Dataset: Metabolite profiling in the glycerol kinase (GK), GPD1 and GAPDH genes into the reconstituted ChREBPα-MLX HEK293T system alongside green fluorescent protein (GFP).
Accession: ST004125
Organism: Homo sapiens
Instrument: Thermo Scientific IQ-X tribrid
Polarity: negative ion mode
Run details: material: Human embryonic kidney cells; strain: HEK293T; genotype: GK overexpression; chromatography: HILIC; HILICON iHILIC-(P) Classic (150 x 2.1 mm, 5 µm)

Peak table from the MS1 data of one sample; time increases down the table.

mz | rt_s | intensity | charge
125.035 | 879 | 3.5e4 | -
118.957 | 879 | 1.5e4 | -
123.020 | 879 | 1.5e4 | -
89.027 | 880 | 2.7e4 | -
260.879 | 880 | 1.7e4 | -
74.962 | 887 | 2.0e4 | -
100.989 | 889 | 2.0e4 | -
100.990 | 889 | 1.5e4 | -
96.988 | 890 | 1.4e5 | -
84.991 | 890 | 2.6e4 | -
150.962 | 890 | 1.8e4 | -
129.017 | 892 | 3.7e4 | -
164.956 | 892 | 2.6e4 | -
180.926 | 892 | 2.4e4 | -
100.989 | 892 | 2.4e4 | -
162.968 | 892 | 2.1e4 | -
90.991 | 892 | 1.7e4 | -
246.898 | 892 | 1.5e4 | -
567.829 | 894 | 1.3e4 | -
683.439 | 895 | 2.7e4 | -
526.828 | 895 | 2.2e4 | -
243.919 | 895 | 2.0e4 | -
408.883 | 895 | 2.0e4 | -
228.921 | 895 | 1.8e4 | -
838.057 | 895 | 1.8e4 | -
673.794 | 895 | 1.6e4 | -
895.367 | 895 | 1.4e4 | -
696.770 | 895 | 1.2e4 | -
140.978 | 897 | 2.1e5 | -
293.919 | 897 | 1.9e5 | 1
310.935 | 897 | 1.7e5 | 1
171.960 | 897 | 1.5e5 | -
632.792 | 897 | 1.4e5 | 1
164.978 | 897 | 1.4e5 | -
359.891 | 897 | 1.4e5 | 1
277.924 | 897 | 1.3e5 | -
685.775 | 897 | 1.3e5 | 1
253.927 | 897 | 1.3e5 | 1
227.948 | 897 | 1.3e5 | 1
665.778 | 897 | 1.2e5 | 1
376.906 | 897 | 1.2e5 | 1
930.688 | 897 | 1.2e5 | 1
738.757 | 897 | 1.1e5 | 1
559.814 | 897 | 1.0e5 | 1
399.884 | 897 | 9.8e4 | -
99.006 | 897 | 9.5e4 | -
147.963 | 897 | 9.2e4 | -
416.899 | 897 | 9.2e4 | -
652.788 | 897 | 8.9e4 | 1
272.921 | 897 | 8.1e4 | -
771.743 | 897 | 8.0e4 | 1
237.932 | 897 | 7.6e4 | -
579.810 | 897 | 7.4e4 | 1
343.896 | 897 | 7.2e4 | -
482.870 | 897 | 6.8e4 | -
758.752 | 897 | 6.5e4 | 1
791.739 | 897 | 6.5e4 | -
465.855 | 897 | 5.5e4 | -
368.384 | 897 | 5.0e4 | 2
348.387 | 897 | 5.0e4 | 2
480.852 | 897 | 4.8e4 | -
314.900 | 897 | 4.7e4 | -
256.927 | 897 | 4.6e4 | -
211.953 | 897 | 4.4e4 | -
177.947 | 897 | 4.4e4 | -
190.955 | 897 | 4.4e4 | -
844.721 | 897 | 4.3e4 | 1
908.704 | 897 | 4.2e4 | -
122.970 | 897 | 4.2e4 | -
401.369 | 897 | 4.0e4 | -
877.707 | 897 | 4.0e4 | -
522.863 | 897 | 4.0e4 | -
81.991 | 897 | 3.9e4 | -
182.988 | 897 | 3.7e4 | -
199.955 | 897 | 3.6e4 | -
864.717 | 897 | 3.6e4 | 1
453.850 | 897 | 3.6e4 | -
802.738 | 897 | 3.4e4 | -
100.987 | 897 | 3.3e4 | -
269.958 | 897 | 3.2e4 | -
588.835 | 897 | 3.1e4 | -
106.986 | 897 | 3.1e4 | -
505.848 | 897 | 3.1e4 | -
244.963 | 897 | 3.0e4 | -
789.403 | 897 | 2.8e4 | -
754.082 | 897 | 2.8e4 | -
283.911 | 897 | 2.7e4 | -
202.952 | 897 | 2.6e4 | -
138.999 | 897 | 2.6e4 | -
362.891 | 897 | 2.6e4 | -
897.703 | 897 | 2.5e4 | -
489.853 | 897 | 2.5e4 | -
860.046 | 897 | 2.5e4 | -
102.990 | 897 | 2.4e4 | -
305.919 | 897 | 2.4e4 | -
613.298 | 897 | 2.3e4 | -
229.966 | 897 | 2.3e4 | -
296.919 | 897 | 2.3e4 | -
739.259 | 897 | 2.2e4 | 2
213.971 | 897 | 2.2e4 | -
449.860 | 897 | 2.2e4 | -
719.262 | 897 | 2.2e4 | 2
950.684 | 897 | 2.1e4 | -
666.280 | 897 | 2.1e4 | 2
122.972 | 897 | 2.0e4 | -
732.092 | 897 | 1.9e4 | -
196.955 | 897 | 1.9e4 | -
767.413 | 897 | 1.9e4 | 3
302.920 | 897 | 1.9e4 | -
873.377 | 897 | 1.8e4 | -
335.930 | 897 | 1.8e4 | -
468.855 | 897 | 1.7e4 | -
686.276 | 897 | 1.7e4 | 2
633.294 | 897 | 1.7e4 | 2
246.981 | 897 | 1.7e4 | -
571.820 | 897 | 1.6e4 | -
830.050 | 897 | 1.6e4 | -
168.961 | 897 | 1.6e4 | -
772.245 | 897 | 1.6e4 | 2
319.935 | 897 | 1.6e4 | -
252.943 | 897 | 1.5e4 | -
180.961 | 897 | 1.5e4 | -
620.812 | 897 | 1.5e4 | -
286.890 | 897 | 1.5e4 | -
375.922 | 897 | 1.4e4 | -
122.962 | 897 | 1.4e4 | -
191.950 | 897 | 1.4e4 | -
145.983 | 897 | 1.4e4 | -
628.827 | 897 | 1.4e4 | -
706.779 | 897 | 1.4e4 | -
580.312 | 897 | 1.3e4 | 2
845.223 | 897 | 1.3e4 | 2
792.241 | 897 | 1.3e4 | -
389.876 | 897 | 1.3e4 | -
751.253 | 897 | 1.3e4 | -
295.405 | 897 | 1.3e4 | -
217.939 | 897 | 1.3e4 | -
80.012 | 897 | 1.3e4 | -
134.973 | 897 | 1.2e4 | -
127.001 | 897 | 1.2e4 | -
184.968 | 898 | 1.7e5 | -
779.729 | 898 | 3.5e4 | -
484.850 | 898 | 3.5e4 | -
312.914 | 898 | 2.3e4 | -
852.708 | 898 | 2.0e4 | -
688.763 | 898 | 1.6e4 | -
885.693 | 898 | 1.5e4 | -
356.904 | 898 | 1.4e4 | -
905.689 | 898 | 1.4e4 | -
794.728 | 898 | 1.4e4 | -
808.059 | 898 | 1.4e4 | -
188.929 | 898 | 1.3e4 | -
724.085 | 898 | 1.3e4 | -
335.398 | 898 | 1.2e4 | -
673.765 | 900 | 7.5e4 | 1
620.783 | 900 | 7.1e4 | -
640.779 | 900 | 5.8e4 | -
693.761 | 900 | 5.8e4 | 1
726.747 | 900 | 5.8e4 | 1
206.950 | 900 | 5.5e4 | -
567.801 | 900 | 4.5e4 | -
746.743 | 900 | 4.1e4 | 1
587.796 | 900 | 4.0e4 | -
832.711 | 900 | 2.8e4 | -
799.725 | 900 | 2.7e4 | -
946.662 | 900 | 1.9e4 | -
621.284 | 900 | 1.2e4 | -
408.855 | 901 | 1.9e5 | 1
840.698 | 901 | 8.5e4 | 1
734.734 | 901 | 7.7e4 | 1
701.748 | 901 | 4.0e4 | -
668.762 | 901 | 3.3e4 | -
754.730 | 901 | 3.0e4 | -
461.837 | 901 | 2.4e4 | -
774.726 | 901 | 2.4e4 | -
787.716 | 901 | 2.3e4 | -
807.712 | 901 | 2.1e4 | -
409.356 | 901 | 1.8e4 | -
376.370 | 901 | 1.3e4 | -
522.805 | 903 | 1.8e5 | 1
375.868 | 903 | 1.7e5 | 1
628.769 | 903 | 1.6e5 | 1
562.798 | 903 | 1.2e5 | -
342.883 | 903 | 6.3e4 | -
856.672 | 903 | 6.2e4 | -
636.756 | 903 | 4.8e4 | -
681.752 | 903 | 4.8e4 | 1
648.766 | 903 | 4.1e4 | 1
689.738 | 903 | 3.9e4 | -
656.753 | 903 | 3.5e4 | -
575.788 | 903 | 3.3e4 | -
595.784 | 903 | 3.2e4 | -
709.735 | 903 | 3.1e4 | -
742.721 | 903 | 2.9e4 | -
498.844 | 903 | 2.5e4 | -
762.717 | 903 | 2.2e4 | -
500.823 | 903 | 2.1e4 | -
469.823 | 903 | 2.0e4 | -
356.374 | 903 | 1.8e4 | -
538.837 | 903 | 1.8e4 | -
